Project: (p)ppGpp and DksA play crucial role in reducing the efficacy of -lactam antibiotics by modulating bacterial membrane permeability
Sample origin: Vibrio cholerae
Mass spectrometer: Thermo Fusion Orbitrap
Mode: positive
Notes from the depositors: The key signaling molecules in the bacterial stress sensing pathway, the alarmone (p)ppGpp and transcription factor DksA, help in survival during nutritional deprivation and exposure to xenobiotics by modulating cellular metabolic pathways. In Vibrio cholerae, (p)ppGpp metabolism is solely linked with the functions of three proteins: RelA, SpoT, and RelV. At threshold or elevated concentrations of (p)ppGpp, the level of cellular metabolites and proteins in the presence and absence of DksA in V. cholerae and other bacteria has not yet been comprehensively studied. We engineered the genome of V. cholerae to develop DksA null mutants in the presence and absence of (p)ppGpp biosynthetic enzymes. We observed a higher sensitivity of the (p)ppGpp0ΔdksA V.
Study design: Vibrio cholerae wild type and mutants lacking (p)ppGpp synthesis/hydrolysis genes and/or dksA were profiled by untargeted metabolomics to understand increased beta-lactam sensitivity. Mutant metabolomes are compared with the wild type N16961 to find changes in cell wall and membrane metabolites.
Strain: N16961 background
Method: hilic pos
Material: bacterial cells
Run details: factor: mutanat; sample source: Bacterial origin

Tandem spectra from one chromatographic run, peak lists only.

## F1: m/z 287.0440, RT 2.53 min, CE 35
main peaks (15-100%):
70.8879 113.0350 118.9436 142.0643 223.8492 257.2546 270.2544 284.0406

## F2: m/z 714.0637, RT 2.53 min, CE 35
main peaks (15-100%):
71.0373 88.0641 90.0609 177.0441 179.0412 181.0382 283.0509 285.0479 286.0444 287.0450 338.0513 339.0490 340.0484 342.0461

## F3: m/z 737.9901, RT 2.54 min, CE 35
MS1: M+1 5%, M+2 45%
main peaks (15-100%):
91.9669 93.9639 108.9935 110.9906 197.9731 199.9707 201.9682 252.9742 254.9715 305.9776 307.9746 309.9722 360.9779 362.9751

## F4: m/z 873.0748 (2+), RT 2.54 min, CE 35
main peaks (15-100%):
58.1033 125.3325 173.5461 338.0511 340.0475 368.8572 446.0560 535.7419 809.1116 824.7669 876.2737 1054.6921 1201.8009 1636.5454

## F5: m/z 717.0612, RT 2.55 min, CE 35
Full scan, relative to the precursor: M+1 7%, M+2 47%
main peaks (15-100%):
177.0442 179.0412 181.0383 287.0450 340.0485 342.0458
other peaks (0-15%):
112.8962 183.0352 285.0483 289.0419 338.0521 344.0431 575.5081 576.5106

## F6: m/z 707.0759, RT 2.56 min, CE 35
main peaks (15-100%):
71.0372 88.0639 112.8962 177.0441 230.0487 283.0504 316.7796 321.2994 336.0536
other peaks (0-15%):
59.9744 96.9543 131.0476

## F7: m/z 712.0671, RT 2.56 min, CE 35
main peaks (15-100%):
60.0121 83.9725 88.0640 112.8962 177.0441 179.0413 283.0511 285.0480 319.6823 331.2908 338.0511 340.0485 458.0087 617.2113

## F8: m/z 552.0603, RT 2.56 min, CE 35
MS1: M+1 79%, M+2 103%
main peaks (15-100%):
75.9041 75.9067 93.8794 147.8976 229.2682 364.3735 402.0236

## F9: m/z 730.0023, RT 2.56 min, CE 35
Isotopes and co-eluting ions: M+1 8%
main peaks (15-100%):
91.9668 108.9934 197.9733 199.9704 303.9801 305.9774 356.9838 358.9809
other peaks (0-15%):
112.1023 126.0197 250.9766 290.2690 489.8024 508.5588

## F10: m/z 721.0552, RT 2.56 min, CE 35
main peaks (15-100%):
59.0607 112.8959 122.9960 140.1808 153.1989 355.2943 382.1108

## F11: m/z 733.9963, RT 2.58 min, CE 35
main peaks (15-100%):
91.9667 108.9935 110.9905 112.8960 197.9731 199.9706 252.9744 303.9798 305.9776 307.9745 358.9813 360.9778 455.7195 587.3295

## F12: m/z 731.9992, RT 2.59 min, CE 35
main peaks (15-100%):
91.9666 108.9936 110.9905 112.8962 181.8142 197.9736 199.9697 250.9778 252.9736 303.9803 305.9775 356.9843 358.9812 419.3328

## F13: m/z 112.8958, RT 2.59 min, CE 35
main peaks (15-100%):
50.8910 54.9798 55.7511 58.6314 73.3018 88.3948 112.8961

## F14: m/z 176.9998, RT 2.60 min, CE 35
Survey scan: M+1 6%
main peaks (15-100%):
76.0805 82.0453 82.0850 136.0620 137.0456 160.8462 168.7979

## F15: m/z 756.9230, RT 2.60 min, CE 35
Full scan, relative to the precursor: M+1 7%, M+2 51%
main peaks (15-100%):
112.8963 114.8936 129.9226 131.9199 218.9028 220.9001 222.8977 273.9026 275.8996 328.9045 379.9103 381.9073 383.9056 617.2032

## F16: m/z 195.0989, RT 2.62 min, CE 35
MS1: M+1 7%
main peaks (15-100%):
59.0608

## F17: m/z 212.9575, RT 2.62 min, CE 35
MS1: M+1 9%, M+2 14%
main peaks (15-100%):
85.9626 88.9915 111.0452 112.1490 113.0712 160.8526 212.9584

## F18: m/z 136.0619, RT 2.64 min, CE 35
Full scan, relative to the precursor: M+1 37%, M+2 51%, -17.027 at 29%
main peaks (15-100%):
119.0355 136.0623
other peaks (0-15%):
60.0599 94.0405 110.0352

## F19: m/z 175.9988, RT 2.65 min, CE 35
main peaks (15-100%):
82.1187 86.0996 110.9126 154.1254 155.8857

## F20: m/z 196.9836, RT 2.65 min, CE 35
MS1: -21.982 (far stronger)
main peaks (15-100%):
59.0607 60.0640
other peaks (0-15%):
97.9358 187.9782

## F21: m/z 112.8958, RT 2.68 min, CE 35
main peaks (15-100%):
50.4520 51.2182 53.6585 56.3663 58.3265 58.9446 60.8732 79.2890 81.6009 88.4186 99.8052 101.6135 112.8959

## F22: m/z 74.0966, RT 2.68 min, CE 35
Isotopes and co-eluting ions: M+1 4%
main peaks (15-100%):
74.0968
other peaks (0-15%):
74.0603 74.1588

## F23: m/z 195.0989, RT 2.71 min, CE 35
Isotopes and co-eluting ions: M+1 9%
main peaks (15-100%):
59.0608

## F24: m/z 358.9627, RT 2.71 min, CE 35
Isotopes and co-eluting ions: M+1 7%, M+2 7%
main peaks (15-100%):
88.0221 114.8935 116.0534
other peaks (0-15%):
59.9905 86.0965 112.8962 161.9311 229.9731 232.2634 237.9705 251.8461 347.8877

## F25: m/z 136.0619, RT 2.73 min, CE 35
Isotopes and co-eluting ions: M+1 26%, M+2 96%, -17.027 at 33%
main peaks (15-100%):
119.0355 136.0622
other peaks (0-15%):
84.0415 93.9588

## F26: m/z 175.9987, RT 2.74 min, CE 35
main peaks (15-100%):
53.7120 53.7862 55.3807 61.7425 79.7111 80.1445 95.4643 101.9900 118.4939 133.5278 144.3827 172.1212 173.5349

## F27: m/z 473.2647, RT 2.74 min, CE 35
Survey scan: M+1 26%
main peaks (15-100%):
59.0607
other peaks (0-15%):
53.9377 57.0476 112.8962 181.0842 192.0675 363.2845

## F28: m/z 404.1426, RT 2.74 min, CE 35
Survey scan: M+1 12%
main peaks (15-100%):
136.0623 268.1051

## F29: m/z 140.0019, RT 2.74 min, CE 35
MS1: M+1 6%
main peaks (15-100%):
69.0337 120.0250 125.9042

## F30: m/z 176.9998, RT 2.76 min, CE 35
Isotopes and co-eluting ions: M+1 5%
main peaks (15-100%):
56.2998 58.4156 66.7211 68.9923 74.3260 88.2223 88.6739 89.7473 91.1784 107.5540 133.6779 136.0623 173.2630 173.5357

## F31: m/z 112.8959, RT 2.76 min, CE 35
main peaks (15-100%):
59.2499 61.2849 75.4944 90.8551 112.8960

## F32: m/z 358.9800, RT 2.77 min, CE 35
main peaks (15-100%):
88.0219 114.8934 116.0534 229.9735 358.9818
other peaks (0-15%):
72.0660 86.0967 115.0235 120.9047 200.1407 271.8133 321.9093 336.1652 350.0652

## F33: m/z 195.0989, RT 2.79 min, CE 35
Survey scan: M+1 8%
main peaks (15-100%):
59.0607

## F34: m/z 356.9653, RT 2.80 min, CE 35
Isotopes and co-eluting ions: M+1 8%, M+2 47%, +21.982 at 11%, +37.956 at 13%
main peaks (15-100%):
112.8962
other peaks (0-15%):
53.9291 83.9398 86.0355 97.8563 97.9198 97.9413 117.9096 183.0630 224.7597 293.7739

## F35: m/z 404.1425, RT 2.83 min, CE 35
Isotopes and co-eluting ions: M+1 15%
main peaks (15-100%):
136.0623 268.1046
other peaks (0-15%):
145.0869 167.1385

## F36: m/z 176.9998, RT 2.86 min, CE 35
main peaks (15-100%):
55.9967 83.1040 84.1106 105.8878

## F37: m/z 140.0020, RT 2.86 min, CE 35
main peaks (15-100%):
53.9483 58.0584 66.0331 69.0338 70.0085 78.9203

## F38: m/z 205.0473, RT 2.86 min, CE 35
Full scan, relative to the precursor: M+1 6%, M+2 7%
main peaks (15-100%):
63.5653 65.5403 67.1935 101.5256 126.0732 141.4716 148.3133 191.1715

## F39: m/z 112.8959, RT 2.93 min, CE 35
main peaks (15-100%):
56.7470 57.1215 58.8669 59.7387 73.2376 78.7255 83.0666 91.6762 112.8963
other peaks (0-15%):
89.4229

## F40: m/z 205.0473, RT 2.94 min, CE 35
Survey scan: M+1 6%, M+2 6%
main peaks (15-100%):
50.2126 63.9292 75.4945 76.1471 77.5121 98.7197 104.4787 109.3284 119.7553 147.1882 148.3665 151.4176 192.6925

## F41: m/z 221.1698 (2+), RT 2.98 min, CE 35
main peaks (15-100%):
58.0655 62.0603 81.0702 84.0811 102.0918 123.1172 214.9860 221.1707 258.1710 435.3664
other peaks (0-15%):
56.4443 92.9534 124.1848 125.2383

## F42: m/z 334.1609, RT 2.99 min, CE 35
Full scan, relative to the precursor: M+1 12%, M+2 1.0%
main peaks (15-100%):
59.0608
other peaks (0-15%):
112.8962

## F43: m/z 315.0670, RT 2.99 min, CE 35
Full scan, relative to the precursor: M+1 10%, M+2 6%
main peaks (15-100%):
315.0681
other peaks (0-15%):
83.9460 85.0701 242.0598 266.1670 289.8484

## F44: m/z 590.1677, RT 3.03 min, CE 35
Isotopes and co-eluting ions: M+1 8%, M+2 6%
main peaks (15-100%):
314.0647 315.0681

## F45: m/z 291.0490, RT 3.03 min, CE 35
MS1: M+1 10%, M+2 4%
main peaks (15-100%):
57.0337 59.0494 109.0982 172.7947 248.9869 284.3234

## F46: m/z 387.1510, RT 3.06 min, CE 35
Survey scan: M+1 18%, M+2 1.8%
main peaks (15-100%):
112.0511

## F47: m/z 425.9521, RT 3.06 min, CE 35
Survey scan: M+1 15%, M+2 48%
main peaks (15-100%):
352.0208
other peaks (0-15%):
66.0912 112.8960 188.0360 314.0650 315.0665

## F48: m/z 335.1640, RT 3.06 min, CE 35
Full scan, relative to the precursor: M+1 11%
main peaks (15-100%):
59.0607 60.0641 112.8962
other peaks (0-15%):
60.0576 221.1208

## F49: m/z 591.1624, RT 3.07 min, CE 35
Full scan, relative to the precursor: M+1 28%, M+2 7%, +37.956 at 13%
main peaks (15-100%):
314.0647 315.0684 316.0628
other peaks (0-15%):
119.9683 176.0990 191.1096 276.9312 295.2997 478.4708 528.0847

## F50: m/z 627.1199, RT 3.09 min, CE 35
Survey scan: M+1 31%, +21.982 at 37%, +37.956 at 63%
main peaks (15-100%):
116.9585 166.9262 295.9391 327.1179 352.0207 482.9796

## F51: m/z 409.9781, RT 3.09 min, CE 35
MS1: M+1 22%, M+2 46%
main peaks (15-100%):
112.8962 114.8933 166.0726 298.0905 336.0471
other peaks (0-15%):
50.9919 56.9709 87.9646 105.0430 174.0599 213.8531 262.7592 325.6948 352.0190

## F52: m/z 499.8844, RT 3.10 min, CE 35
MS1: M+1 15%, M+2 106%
main peaks (15-100%):
112.8962 352.0201
other peaks (0-15%):
79.0555 92.0948 95.0000 106.9006 132.0030 138.9133 139.0779 349.8458 431.7822

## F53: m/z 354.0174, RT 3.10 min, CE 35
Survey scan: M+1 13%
main peaks (15-100%):
58.0277 65.9647 103.0760 149.9715 149.9924 150.0015 150.0122 150.0211 156.1745 162.1281 163.1316

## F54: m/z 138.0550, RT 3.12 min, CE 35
main peaks (15-100%):
56.0134 59.8974 78.9179 96.0448

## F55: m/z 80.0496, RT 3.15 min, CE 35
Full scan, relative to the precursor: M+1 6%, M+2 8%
main peaks (15-100%):
80.0499
other peaks (0-15%):
53.0389

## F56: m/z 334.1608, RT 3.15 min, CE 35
main peaks (15-100%):
59.0607 112.8962
other peaks (0-15%):
55.9912 104.1009 248.1542 250.7565 261.8942 304.3152

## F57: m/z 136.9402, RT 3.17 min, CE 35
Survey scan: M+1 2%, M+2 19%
main peaks (15-100%):
68.9108 76.0670 81.0702 82.0400 94.0401 110.0352 119.0356 122.9291

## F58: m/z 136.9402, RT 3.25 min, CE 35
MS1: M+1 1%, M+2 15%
main peaks (15-100%):
53.0053 65.0444 66.9089 73.9944 78.9109 81.0701 82.0835 82.9184 110.0351 115.8586 119.0357

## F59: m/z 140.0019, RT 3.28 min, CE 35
main peaks (15-100%):
57.1637 58.0955 62.7734 69.0338 75.1460 80.8937 123.4261

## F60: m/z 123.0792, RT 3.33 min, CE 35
main peaks (15-100%):
80.0498 81.9541 82.0529
